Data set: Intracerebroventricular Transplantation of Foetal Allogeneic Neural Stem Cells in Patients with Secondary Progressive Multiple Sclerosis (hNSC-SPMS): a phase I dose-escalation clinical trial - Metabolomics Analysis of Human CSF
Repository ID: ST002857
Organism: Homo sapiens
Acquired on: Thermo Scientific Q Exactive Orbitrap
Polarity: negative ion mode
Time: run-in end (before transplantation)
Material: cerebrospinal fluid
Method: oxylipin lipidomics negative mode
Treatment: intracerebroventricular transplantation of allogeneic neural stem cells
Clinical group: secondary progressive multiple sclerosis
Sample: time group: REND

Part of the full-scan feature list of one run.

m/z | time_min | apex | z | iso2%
117.0592 | 2.67 | 2.1e4 | - | -
313.1194 | 2.70 | 3.2e4 | - | -
355.1765 | 2.70 | 2.9e4 | - | -
221.9828 | 2.70 | 2.1e4 | - | -
253.9550 | 2.71 | 3.7e4 | - | -
303.9888 | 2.72 | 1.0e5 | - | -
241.1444 | 2.72 | 5.5e4 | - | -
152.9775 | 2.72 | 5.2e4 | - | -
243.0694 | 2.72 | 4.5e4 | - | -
333.2074 | 2.72 | 2.8e4 | - | -
339.1814 | 2.72 | 3.0e4 | - | -
118.9256 | 2.74 | 6.1e4 | - | -
369.1742 | 2.75 | 4.5e4 | - | -
245.0831 | 2.77 | 4.3e4 | - | -
215.1284 | 2.77 | 1.1e5 | 1 | -
431.2287 | 2.77 | 1.0e5 | 1 | -
353.1178 | 2.77 | 5.5e4 | - | -
453.2109 | 2.77 | 2.3e4 | - | -
127.0386 | 2.79 | 2.6e4 | - | -
181.8967 | 2.79 | 2.2e4 | - | -
322.0834 | 2.79 | 2.2e4 | - | -
249.9780 | 2.80 | 1.7e5 | - | -
264.1582 | 2.81 | 1.0e5 | - | -
225.1493 | 2.81 | 4.5e4 | - | -
378.1511 | 2.81 | 2.8e4 | - | -
354.1901 | 2.81 | 2.6e4 | - | -
339.9195 | 2.81 | 2.2e4 | - | -
222.6795 | 2.81 | 2.2e4 | - | -
310.1638 | 2.81 | 2.6e5 | 1 | -
300.1349 | 2.81 | 7.1e4 | - | -
237.0438 | 2.81 | 3.2e4 | - | -
326.1288 | 2.81 | 2.1e4 | - | -
775.6801 | 2.82 | 2.2e4 | - | -
226.9866 | 2.83 | 8.1e4 | - | -
127.0387 | 2.83 | 2.6e4 | - | -
353.1606 | 2.83 | 2.5e4 | - | -
118.9256 | 2.85 | 6.2e4 | - | -
240.0636 | 2.85 | 5.1e4 | - | -
166.0499 | 2.85 | 4.8e4 | - | -
300.0255 | 2.85 | 1.8e5 | - | -
225.0073 | 2.85 | 1.3e5 | - | -
301.0232 | 2.85 | 1.3e5 | - | -
345.0320 | 2.85 | 5.4e4 | - | -
367.0139 | 2.85 | 5.4e4 | - | -
353.0138 | 2.85 | 4.8e4 | - | -
355.0107 | 2.85 | 2.0e4 | - | -
335.1072 | 2.88 | 2.1e4 | - | -
223.3753 | 2.89 | 2.8e4 | - | -
239.4448 | 2.89 | 2.1e4 | - | -
197.1541 | 2.89 | 2.5e4 | - | -
255.1602 | 2.89 | 2.4e4 | - | -
251.0960 | 2.91 | 5.0e4 | - | -
134.8639 | 2.91 | 2.4e4 | - | -
369.1741 | 2.91 | 8.8e4 | 1 | -
240.0636 | 2.95 | 4.7e4 | - | -
222.0848 | 2.95 | 2.6e4 | - | -
206.9722 | 2.96 | 3.2e4 | - | -
118.9255 | 2.97 | 5.9e4 | - | -
239.9029 | 2.97 | 3.1e4 | - | -
127.0387 | 2.97 | 2.7e4 | - | -
304.0397 | 2.97 | 4.4e4 | - | -
269.1394 | 2.97 | 2.3e4 | - | -
160.8918 | 2.99 | 7.7e4 | - | -
273.1709 | 2.99 | 6.1e4 | - | -
173.1174 | 2.99 | 9.6e4 | - | -
118.9255 | 3.00 | 5.9e4 | - | -
377.0038 | 3.02 | 2.8e4 | - | -
304.9644 | 3.02 | 2.8e4 | - | -
221.0816 | 3.03 | 1.9e5 | 1 | -
613.3593 | 3.03 | 2.3e4 | - | -
302.0049 | 3.04 | 9.4e4 | - | -
303.0025 | 3.04 | 6.6e4 | - | -
347.0112 | 3.04 | 5.9e4 | - | -
282.9950 | 3.04 | 5.9e4 | - | -
289.0694 | 3.04 | 3.7e4 | - | -
281.1370 | 3.05 | 4.4e4 | - | -
211.1334 | 3.05 | 3.2e4 | - | -
290.1975 | 3.06 | 2.7e4 | - | -
304.9143 | 3.06 | 3.6e4 | - | -
272.1870 | 3.06 | 2.5e4 | - | -
624.3390 | 3.08 | 4.4e4 | 1 | -
299.1864 | 3.08 | 3.0e4 | - | -
317.1968 | 3.08 | 2.3e4 | - | -
357.0140 | 3.08 | 1.1e5 | 1 | 16
375.0245 | 3.09 | 2.1e5 | 1 | 20
211.0356 | 3.09 | 2.1e4 | - | -
127.0384 | 3.10 | 2.9e4 | - | -
287.0449 | 3.10 | 2.3e4 | - | -
229.1442 | 3.10 | 1.2e5 | - | -
300.0430 | 3.10 | 5.6e4 | - | -
439.1528 | 3.10 | 3.9e4 | - | -
315.0580 | 3.11 | 2.3e5 | - | -
351.0345 | 3.11 | 9.4e4 | - | -
291.0160 | 3.11 | 8.4e4 | - | -
403.9459 | 3.11 | 8.4e4 | 1 | 46
413.9746 | 3.11 | 5.3e4 | - | -
316.0570 | 3.11 | 4.8e4 | - | -
385.0213 | 3.11 | 4.4e4 | - | -
353.0313 | 3.11 | 4.3e4 | - | -
317.0542 | 3.11 | 3.5e4 | - | -
